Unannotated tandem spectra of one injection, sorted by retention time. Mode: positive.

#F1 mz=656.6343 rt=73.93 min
369.2635	104
383.3781	618
392.0856	98
411.4700	184
439.3845	438
467.5069	384
473.4265	107
495.5582	360
523.4905	100
525.7200	382
541.5396	78
551.5810	219
553.0864	75
569.9454	109
596.6300	277
597.3691	96
598.5074	87
600.4194	74
620.6558	124
638.4903	520
639.6234	999
648.1225	84

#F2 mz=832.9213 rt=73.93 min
102.1006	16
184.0734	347
185.0764	32
186.0780	19
282.3137	32
296.3297	38
350.7297	17
352.3969	31
373.2436	15
506.5634	24
520.5808	168
534.6038	27
548.6115	26
562.6377	27
576.6429	204
580.6237	19
590.6591	137
604.6921	19
705.8096	15
814.9095	196
830.8336	15
832.9204	999

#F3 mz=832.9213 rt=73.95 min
184.0501	112
225.2507	31
355.2097	40
520.7624	114
535.5017	30
548.7835	34
561.6965	78
563.8194	33
575.7404	35
576.9044	166
577.8667	49
590.9485	85
591.8784	47
649.8508	38
691.8122	35
772.8380	34
773.9076	30
796.7710	55
798.0934	56
814.9550	523
815.9877	999
816.7590	36

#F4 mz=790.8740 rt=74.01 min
124.9999	31
184.0735	999
185.0771	112
186.0778	37
534.5986	25
790.8741	319

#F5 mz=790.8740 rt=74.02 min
184.0471	547
185.0075	53
186.0877	32
409.4242	82
451.7712	44
519.5720	29
534.7482	119
535.7194	76
547.7223	37
562.6616	30
592.7441	196
605.7079	273
649.6467	89
730.7734	63
731.9841	31
732.7747	36
747.9285	32
754.8889	53
755.8675	52
772.4446	89
773.1912	362
774.0013	999

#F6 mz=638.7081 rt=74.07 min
296.3317	27
297.3352	29
310.3470	16
311.3505	16
324.3632	306
325.3662	371
326.3699	50
328.3577	40
329.3609	43
338.3791	15
339.3823	17
352.3945	274
353.3978	401
354.4006	64
356.3893	33
357.3924	46
380.4258	22
381.4290	33
619.6953	405
620.6987	156
638.7086	999

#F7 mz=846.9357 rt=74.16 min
534.7632	297
562.8553	45
590.8385	589
591.8263	80
829.1284	999
830.0886	268

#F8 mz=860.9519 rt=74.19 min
197.1599	27
801.8915	21
842.4502	86
843.8872	999

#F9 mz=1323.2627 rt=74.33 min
692.8036	227
735.8614	76
810.5455	112
838.9684	81
843.9706	108
972.6943	94
1000.7839	184
1010.5294	167
1037.5535	76
1040.6667	103
1061.0430	134
1071.2646	218
1117.0691	123
1151.9244	234
1189.5347	142
1209.3289	84
1222.2463	123
1235.3914	123
1263.4714	155
1304.7639	181
1305.4910	999
1306.4653	179

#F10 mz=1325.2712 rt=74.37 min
441.3289	179
814.1318	116
1022.9243	119
1029.1482	100
1041.4645	190
1165.1334	311
1174.4496	173
1177.3007	196
1193.6359	127
1203.8789	126
1217.5426	112
1222.7688	177
1225.5486	99
1254.1157	241
1263.1581	195
1265.4996	237
1281.3705	288
1289.2836	102
1290.4019	308
1295.2618	380
1307.4364	999
1318.6381	133

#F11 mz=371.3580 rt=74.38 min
136.1192	7
147.1166	10
148.1197	7
149.1223	6
149.1898	5
150.1354	8
162.1347	11
166.1738	5
195.0369	8
202.1687	6
204.1798	5
216.1857	8
226.8172	6
230.1978	6
244.2135	10
245.2175	10
260.2450	9
274.2615	6
288.2789	9
352.3930	8
353.2310	5
371.3582	999

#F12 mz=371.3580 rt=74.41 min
135.0348	310
136.0534	421
147.1117	320
148.0814	348
149.1408	285
150.1562	267
162.1357	463
163.2020	223
176.2239	241
177.2010	240
190.1935	356
204.1484	373
217.2136	328
219.1709	251
234.2813	484
241.1959	192
244.2151	627
258.2655	233
259.2585	999
274.3121	286
314.3040	210
355.2866	651

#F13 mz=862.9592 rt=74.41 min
124.8631	45
184.0736	464
209.8045	46
217.1467	40
269.1944	46
374.0129	54
391.3084	62
427.4277	58
466.1476	52
486.7259	50
493.0698	45
495.2418	190
634.2114	57
794.2663	58
807.8158	49
818.6515	56
843.9551	117
853.4192	65
862.9636	999

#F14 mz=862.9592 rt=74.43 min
197.0045	34
211.1205	34
478.5754	31
495.3633	79
534.8106	34
563.6342	88
565.7018	41
575.7418	45
577.6769	64
589.7699	85
590.9193	38
591.9296	52
606.2214	54
774.7770	55
803.0165	49
803.7852	69
804.8358	235
817.1766	41
827.3792	32
844.4854	314
845.3217	367
846.0489	999

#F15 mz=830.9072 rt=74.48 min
124.9999	44
184.0736	999
185.0771	98

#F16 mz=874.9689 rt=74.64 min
562.7352	295
563.7852	96
590.7765	206
591.7842	86
618.8089	245
619.8953	97
646.8602	72
857.0972	999
858.1030	655

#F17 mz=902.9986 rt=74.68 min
225.2068	25
267.1583	22
590.8002	21
603.6662	171
605.6925	39
646.8041	22
647.8549	23
842.2888	30
861.2146	31
866.4997	24
867.1997	31
868.0176	30
884.8359	217
886.0128	999

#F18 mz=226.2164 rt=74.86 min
58.0703	86
72.0790	131
100.1141	142
123.0661	58
138.0858	178
140.0980	67
141.0521	28
149.8796	48
155.1009	115
164.0689	57
165.1992	96
169.1255	38
171.1497	45
184.1721	315
185.1266	81
191.2109	63
193.1333	32
194.2283	95
196.1802	49
208.1838	999
209.2024	292
221.1253	46

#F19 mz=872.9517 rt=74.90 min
184.0987	87
193.1404	53
248.0000	63
467.5610	47
490.7209	56
492.4738	99
549.6476	136
564.7593	69
573.7388	60
575.7325	77
590.8189	97
608.5167	46
616.8323	62
636.9018	443
757.9102	47
796.6376	49
813.6751	296
814.8625	72
838.1305	171
854.9885	666
855.9428	999
856.7613	46

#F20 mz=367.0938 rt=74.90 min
95.0854	798
108.1331	529
109.1008	784
117.1074	570
121.1006	664
123.1170	639
137.1327	774
149.1313	541
155.8663	522
159.1169	967
161.1319	652
173.1323	629
215.1812	537
222.1706	497
255.2122	999
276.7484	502
349.2152	550

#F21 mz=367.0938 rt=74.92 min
107.1101	22
175.1893	23
215.2244	29
257.3054	22
261.2642	20
307.2716	158
309.0254	999
321.3948	41
322.3985	23
325.3424	27
332.3734	22
340.1332	280
348.4194	38
349.4208	579
350.3997	58

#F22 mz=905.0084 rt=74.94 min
226.2766	20
253.0790	30
407.4359	24
519.5314	21
577.6752	46
603.6414	61
604.7191	41
605.7308	108
633.7208	23
776.8312	22
819.9496	24
844.8014	29
862.3828	22
872.8527	25
877.1637	21
886.2770	78
887.1808	244
888.0110	999
888.7097	38

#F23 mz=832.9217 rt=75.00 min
135.0060	36
144.1805	36
184.0733	999
185.0763	104
186.0787	53
219.7753	34
300.3278	46
311.2028	34
357.3866	36
364.6571	37
414.6972	47
469.4129	34
516.1365	35
606.0046	34
622.1852	41
626.7637	35
627.4271	37
713.1244	38
814.9200	49
832.9257	206

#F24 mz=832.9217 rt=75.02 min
184.0371	144
253.2033	72
355.0888	157
465.5410	81
522.4316	98
524.8097	127
535.6100	76
547.6608	90
561.7017	210
576.8561	98
649.2574	140
691.7865	179
730.9374	87
772.9843	334
773.7698	263
774.7719	199
797.9445	88
804.5560	130
813.1795	95
814.9514	853
815.9511	999
816.9570	92

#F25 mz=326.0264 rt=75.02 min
222.9943	43
223.9782	69
224.9790	507
248.9737	25
266.0056	406
266.9895	999

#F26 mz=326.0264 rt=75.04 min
123.0366	156
132.0056	128
147.0854	116
169.0829	80
200.0357	98
201.1534	77
235.2882	77
242.1961	79
252.2898	156
263.2693	72
265.2410	158
266.0488	999
267.0632	395
269.1941	99
273.2113	94
281.3284	95
284.2849	200
290.2628	86
291.3092	181
307.3831	361
308.2660	869
309.3387	231

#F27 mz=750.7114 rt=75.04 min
95.0852	22
124.9993	63
184.0735	999
185.0768	224
186.0773	114
198.1169	23
211.9976	24
307.7482	25
308.9767	25
387.2895	27
557.6810	27
642.6913	23

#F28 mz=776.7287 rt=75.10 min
184.0735	999
185.0765	133
186.0780	40
300.3286	29
385.2737	142
392.2978	20
492.5550	20
570.2994	24
651.2168	20
652.6012	58

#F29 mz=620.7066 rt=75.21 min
619.6945	137
620.5299	6
620.7067	999
620.8848	6
620.9285	6
620.9711	6

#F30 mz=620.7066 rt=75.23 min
603.6661	999

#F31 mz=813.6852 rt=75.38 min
184.0204	999
728.6161	27
753.8893	24
754.6212	27
794.9243	23
795.8369	272
796.4651	39

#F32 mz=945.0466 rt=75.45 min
197.0848	22
223.1198	24
253.2220	27
636.7908	63
645.7236	36
859.8818	23
885.1534	25
885.8787	49
886.8447	39
909.0923	24
910.0137	33
926.2040	109
927.2245	336
928.0708	999

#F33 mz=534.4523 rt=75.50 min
187.1887	47
195.0346	58
315.3307	54
327.2304	104
354.4402	81
356.9699	49
384.4089	49
404.3751	58
430.4342	57
439.2810	145
448.3113	78
449.3001	46
458.3758	72
473.2503	149
474.5626	166
476.4724	229
477.5594	47
490.5858	110
499.4590	65
506.6541	60
516.5963	999
517.4888	569

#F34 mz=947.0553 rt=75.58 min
198.1906	33
223.2131	34
606.6160	66
680.0857	58
727.9615	35
749.0193	30
784.7916	33
841.6639	37
843.9500	33
845.4163	37
860.0559	37
875.7337	44
883.7817	52
887.2130	104
888.0126	83
910.8557	53
912.1557	70
924.3239	31
926.9638	42
928.1583	48
929.3723	449
930.0791	999

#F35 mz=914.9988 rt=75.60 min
590.8728	26
606.8346	30
637.6902	33
639.5369	44
700.9903	23
713.2820	38
798.8143	37
827.0699	38
837.7867	42
838.8342	95
854.0784	33
855.0263	32
855.9579	53
856.7530	33
859.1057	42
878.9106	31
880.1749	204
880.9740	27
896.9733	410
897.9392	999
898.9013	36
905.5338	24

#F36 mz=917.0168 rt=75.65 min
356.4028	76
604.8135	32
608.8997	88
618.7838	56
633.7667	35
634.8100	36
646.8856	47
733.8819	52
771.5825	35
816.0228	32
829.1154	34
839.7609	56
840.8143	65
856.8688	71
857.7433	182
858.7974	154
863.7209	44
873.5403	57
880.6915	86
881.9610	88
898.8307	588
899.9612	999

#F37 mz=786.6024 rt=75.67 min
183.9970	999
185.0486	34
727.6334	48
728.9260	35
751.8046	26
767.9802	31
768.8688	81

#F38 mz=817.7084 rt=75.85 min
184.0032	999
185.0585	271
186.0044	70
757.8497	26
799.8566	316
800.7350	20

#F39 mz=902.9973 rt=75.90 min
576.8116	31
590.8002	416
591.8693	180
595.8150	31
603.7007	150
618.8865	48
646.8320	254
647.7988	115
843.1622	66
885.1725	860
886.2495	999

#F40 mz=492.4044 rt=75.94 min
123.0741	54
183.0951	51
228.7610	50
306.2553	53
307.2884	43
325.2216	73
371.4151	40
384.2033	48
391.3380	42
392.8243	107
431.4648	46
432.4287	167
434.3795	68
436.4096	92
447.4666	357
450.1057	64
457.4098	42
474.4072	999
475.4655	305
476.2807	65
483.6952	109
484.4182	45

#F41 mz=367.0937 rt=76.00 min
131.0497	672
135.1169	722
178.1405	652
179.1812	652
255.2087	757
285.2578	853
349.2884	999
355.1456	685

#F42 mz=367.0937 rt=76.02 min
95.0810	26
97.1010	36
123.1153	22
135.1513	73
147.1327	33
149.1621	28
201.2242	25
203.2083	26
229.2675	46
241.2717	46
280.0202	32
283.3092	70
289.3001	24
293.3674	28
307.2933	202
308.0303	72
309.0619	999
311.2525	44
321.3989	70
340.1887	472
348.8072	93
350.3647	179

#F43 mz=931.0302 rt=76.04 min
591.0004	32
604.8727	35
618.8108	541
619.7819	212
631.7271	34
646.8827	252
647.9435	97
913.1329	999
914.1650	821

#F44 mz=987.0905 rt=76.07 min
328.3458	64
355.0113	75
435.4663	77
546.6243	85
655.9445	68
678.6511	326
687.7192	154
703.7659	60
715.9345	103
727.2111	73
804.8592	62
812.8920	71
873.6938	59
901.9241	61
925.0242	85
927.8727	117
928.8467	109
943.1934	97
950.0375	73
959.1608	59
969.0658	374
970.1100	999

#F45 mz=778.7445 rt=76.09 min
369.4207	76
393.4244	22
507.6544	38
521.4896	24
654.7530	999
655.7556	388
719.6885	27
720.6915	21
743.8199	113
760.8231	106
761.8672	89

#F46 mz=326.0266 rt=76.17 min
99.0934	119
123.1388	161
131.8228	118
163.1970	107
164.1741	96
166.0205	99
211.2155	174
211.9028	104
219.2382	109
225.2198	160
237.2184	118
239.2859	96
261.2089	95
262.2152	90
266.1690	999
267.1342	285
268.2887	182
280.3311	129
289.3613	106
296.9876	179
309.2351	486
310.3452	174

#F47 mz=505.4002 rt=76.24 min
174.1951	28
199.0831	35
238.2508	36
286.1225	46
339.3078	59
344.3971	36
371.2650	45
375.2914	39
379.3418	37
403.4895	37
427.4191	29
441.4787	42
443.4368	38
445.4929	163
447.4143	75
449.5210	36
463.6950	81
469.5480	44
475.3792	30
487.4510	999
488.3807	164
497.2206	311

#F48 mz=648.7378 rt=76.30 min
647.7256	455
648.3702	5
648.4210	5
648.5167	7
648.5662	5
648.7370	999
648.9224	5
648.9697	5

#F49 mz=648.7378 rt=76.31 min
630.6602	999

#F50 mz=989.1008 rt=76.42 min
212.1804	191
234.1009	280
279.1370	298
356.9903	328
361.1845	139
534.6819	157
651.9893	177
810.9178	196
885.6292	124
903.9430	137
904.7614	179
914.6217	161
925.0903	175
929.8387	121
944.0649	326
953.3499	231
954.3503	308
957.7145	192
960.0886	168
961.2715	172
971.3060	500
972.1821	999

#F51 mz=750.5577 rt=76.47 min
111.9143	23
157.8381	23
184.0735	999
185.0772	229
186.0775	115
220.2117	23
253.8157	24
338.3780	74
339.3834	76
343.2690	20
361.2773	35
387.2894	48
478.0757	22
506.6642	25
507.0691	26
681.8788	23

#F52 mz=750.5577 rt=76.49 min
184.0929	528
185.0430	293
300.2949	852
301.3240	999
359.3046	115
361.3295	194
364.3653	285
365.3218	99
387.4143	191
390.3873	685
493.5788	129
494.5676	94
577.8378	126
587.8430	76
609.6461	85
626.7986	587
661.7333	99
690.8134	85
693.6740	142
732.5155	598
733.2324	82
733.9889	124

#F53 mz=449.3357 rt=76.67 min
85.0623	196
141.0834	679
142.1586	530
267.3088	76
281.1301	57
289.1469	90
290.1498	583
291.2361	649
295.2800	54
308.3426	115
309.2079	183
315.3787	65
333.2766	61
384.4490	64
389.2734	192
391.3320	312
413.3719	61
419.1653	84
431.3002	999
432.4014	178
433.2125	131
440.1608	83

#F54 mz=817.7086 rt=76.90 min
184.0099	999
185.0034	190
186.0423	70
799.8063	283

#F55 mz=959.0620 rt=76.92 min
547.8047	50
632.8019	38
643.5515	31
646.8841	721
647.9352	401
814.3517	30
837.9061	38
857.8065	33
874.9940	67
899.0458	52
900.0901	38
900.8980	30
941.2072	999
942.2841	995

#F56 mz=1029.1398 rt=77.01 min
253.3163	102
392.3181	68
614.9550	129
703.6603	82
757.0505	87
807.6848	67
833.4272	87
846.6552	146
867.0443	109
911.0933	62
919.9077	103
943.9302	253
954.0825	92
969.1245	104
971.0879	172
983.1947	100
993.0795	68
999.3035	130
1010.1013	108
1011.0213	552
1011.6603	717
1012.2877	999

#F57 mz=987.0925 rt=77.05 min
375.1003	92
545.5118	99
631.8831	88
648.7687	170
677.5158	125
678.7781	206
689.7820	110
733.6364	122
778.7647	112
796.0938	237
815.0486	115
823.9576	92
850.8748	94
872.9857	197
882.2589	97
884.6042	132
902.8461	128
911.1985	113
927.5116	100
957.6559	98
968.6108	536
970.1373	999

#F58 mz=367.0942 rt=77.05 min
93.0957	784
97.1017	919
97.9081	647
109.1005	890
121.1548	590
149.9331	603
160.0215	722
223.0926	737
224.9786	781
234.2146	721
309.1286	999
351.9701	671
353.1296	684
361.3012	746

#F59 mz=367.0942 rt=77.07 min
117.0524	35
145.1214	27
179.1066	35
185.0853	27
193.2276	28
199.2155	49
209.1932	26
217.2177	26
219.2234	30
233.2575	36
251.2180	74
252.2084	39
253.1109	29
255.2796	32
307.1171	247
309.0881	999
324.3678	47
325.3270	65
339.3588	82
340.2062	493
349.2996	648
350.2571	40

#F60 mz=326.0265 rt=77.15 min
124.0857	90
179.1649	59
180.0314	146
183.1975	45
205.1656	52
212.2253	80
213.2429	43
241.2999	85
251.2635	127
252.2741	49
265.2809	119
266.2021	945
267.1841	350
283.2189	119
284.1448	143
290.3432	186
291.3552	123
294.3447	62
298.3474	185
307.2970	441
308.3650	999
309.3379	186

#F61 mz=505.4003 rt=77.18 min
137.0676	96
141.1272	75
199.1379	58
237.2318	53
282.3009	76
355.1874	55
362.2835	87
403.3028	97
413.2810	64
416.7458	53
425.1906	68
428.3866	114
445.5130	69
446.3654	112
447.3639	318
453.4621	135
463.5213	71
469.4340	93
486.8599	120
487.5764	999
488.5076	248
497.0938	253

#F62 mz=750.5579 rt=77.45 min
184.0677	764
185.1065	174
186.1537	177
364.3502	547
390.4095	999
392.4211	120
426.7312	86
507.4838	170
574.6323	71
609.7916	230
626.7030	414
631.9688	118
645.6917	105
663.6060	75
690.6052	216
691.7099	101
692.8574	168
703.8962	82
714.5941	125
732.0328	84
732.7902	812
733.6159	96

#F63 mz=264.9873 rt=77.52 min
132.1383	44
133.1417	30
207.0034	42
221.9928	101
222.9769	999
223.9782	703
224.9789	370
247.9715	23
264.9867	342

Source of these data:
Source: Homo sapiens
Instrument: LTQ Orbitrap Velos
Preparation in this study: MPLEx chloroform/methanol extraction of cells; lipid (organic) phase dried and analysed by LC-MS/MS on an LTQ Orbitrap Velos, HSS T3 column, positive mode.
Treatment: icMERS-CoV infection
Time: 36 h
Method: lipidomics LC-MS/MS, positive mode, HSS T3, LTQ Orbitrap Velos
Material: primary lung fibroblasts
Dataset: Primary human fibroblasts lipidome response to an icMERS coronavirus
